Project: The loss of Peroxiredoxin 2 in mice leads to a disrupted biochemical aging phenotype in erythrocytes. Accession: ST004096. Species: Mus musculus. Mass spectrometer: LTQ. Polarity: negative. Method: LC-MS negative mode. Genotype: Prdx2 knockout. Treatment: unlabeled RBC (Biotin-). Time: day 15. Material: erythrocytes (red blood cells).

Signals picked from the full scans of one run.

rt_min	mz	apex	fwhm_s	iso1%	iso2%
0.06	328.4	1.0e3	4	-	-
0.10	120.4	4.2e3	4	-	-
0.10	372.9	1.3e3	4	-	-
0.12	333.4	1.0e3	4	-	-
0.12	258.3	1.1e3	7	-	-
0.14	278.4	1.7e3	2	-	-
0.16	264.1	1.1e3	8	-	-
0.16	222.0	1.1e3	8	-	-
0.17	372.6	1.2e3	11	-	-
0.22	222.2	2.0e3	4	-	-
0.22	286.4	1.1e3	8	-	-
0.30	236.9	1.0e3	2	-	-
0.32	351.1	1.1e3	3	-	-
0.34	316.7	2.0e3	7	-	-
0.36	218.1	1.5e3	20	-	-
0.36	252.3	1.3e3	6	-	-
0.38	272.7	1.2e3	2	-	-
0.42	260.4	1.2e3	4	-	-
0.43	244.3	1.6e3	10	-	-
0.44	250.3	1.0e3	10	-	-
0.45	300.5	1.1e3	6	-	-
0.50	316.6	1.6e3	10	-	-
0.50	301.0	1.5e3	8	-	-
0.51	120.3	3.0e3	13	-	-
0.52	245.0	1.2e3	5	-	-
0.54	552.9	1.7e3	2	-	-
0.54	342.9	1.7e3	3	-	-
0.54	324.8	1.6e3	5	-	-
0.55	363.0	2.0e3	2	-	-
0.55	796.5	2.8e3	2	-	-
0.55	246.8	2.1e3	4	-	-
0.55	769.1	1.3e3	4	-	-
0.56	169.1	7.9e3	9	-	-
0.56	604.8	1.4e3	3	13	-
0.57	426.1	7.0e3	2	-	-
0.57	154.1	6.4e3	4	-	-
0.57	456.7	2.8e3	3	-	-
0.57	308.7	1.6e3	3	-	-
0.57	369.1	1.6e3	3	-	-
0.57	377.0	1.2e3	3	-	-
0.58	450.8	7.6e3	2	-	-
0.58	422.1	3.0e3	3	-	-
0.58	729.9	1.2e3	3	-	-
0.58	275.1	3.9e3	5	-	-
0.58	522.1	3.5e3	3	-	-
0.58	304.1	2.4e3	2	-	-
0.58	579.1	1.7e3	4	27	-
0.58	465.9	1.5e3	3	-	-
0.58	287.9	1.4e3	3	-	-
0.59	338.1	8.2e3	2	-	-
0.59	364.2	4.2e3	4	-	-
0.59	260.5	1.5e3	4	-	-
0.59	561.1	1.3e3	4	-	-
0.60	460.5	8.6e3	2	-	-
0.60	451.8	6.6e3	2	-	-
0.60	558.5	4.8e3	2	-	-
0.60	261.0	3.5e3	4	-	-
0.60	349.1	3.1e3	3	-	-
0.60	561.9	2.8e3	2	-	-
0.60	453.1	1.7e3	4	-	-
0.60	523.8	1.3e3	2	-	-
0.60	757.4	1.2e3	4	-	-
0.60	285.2	1.1e3	7	-	-
0.60	443.0	1.1e3	3	-	-
0.60	473.1	1.1e3	3	-	-
0.60	259.1	1.1e4	3	-	-
0.60	366.8	8.6e3	3	-	-
0.60	454.7	8.2e3	3	-	-
0.60	134.2	7.5e3	5	-	-
0.60	229.1	5.8e3	4	-	-
0.60	404.1	4.5e3	3	-	-
0.60	549.7	4.0e3	2	-	-
0.60	588.0	3.2e3	4	-	-
0.60	782.5	2.9e3	3	-	-
0.60	790.7	2.9e3	2	-	-
0.60	502.6	2.6e3	2	-	-
0.60	261.3	2.3e3	4	-	-
0.60	210.1	2.1e3	4	-	-
0.60	656.0	2.1e3	3	-	-
0.60	725.6	1.9e3	2	-	-
0.60	660.5	1.8e3	3	-	-
0.60	271.2	1.6e3	3	-	-
0.60	740.3	1.4e3	4	-	-
0.60	758.6	1.2e3	3	-	-
0.60	779.2	1.1e3	2	-	-
0.61	680.5	8.1e3	2	-	-
0.61	114.3	5.4e3	5	-	-
0.61	782.0	5.1e3	3	-	-
0.61	741.9	4.7e3	2	-	-
0.61	500.7	4.4e3	2	38	-
0.61	552.7	3.9e3	2	-	-
0.61	477.8	3.1e3	3	-	-
0.61	529.8	3.1e3	2	-	-
0.61	174.1	2.8e3	4	-	-
0.61	839.8	2.3e3	2	-	-
0.61	682.9	2.3e3	3	-	-
0.61	650.5	2.1e3	4	-	-
0.62	683.9	1.1e4	3	-	-
0.62	357.0	7.2e3	5	-	-
0.62	402.8	5.9e3	3	-	-
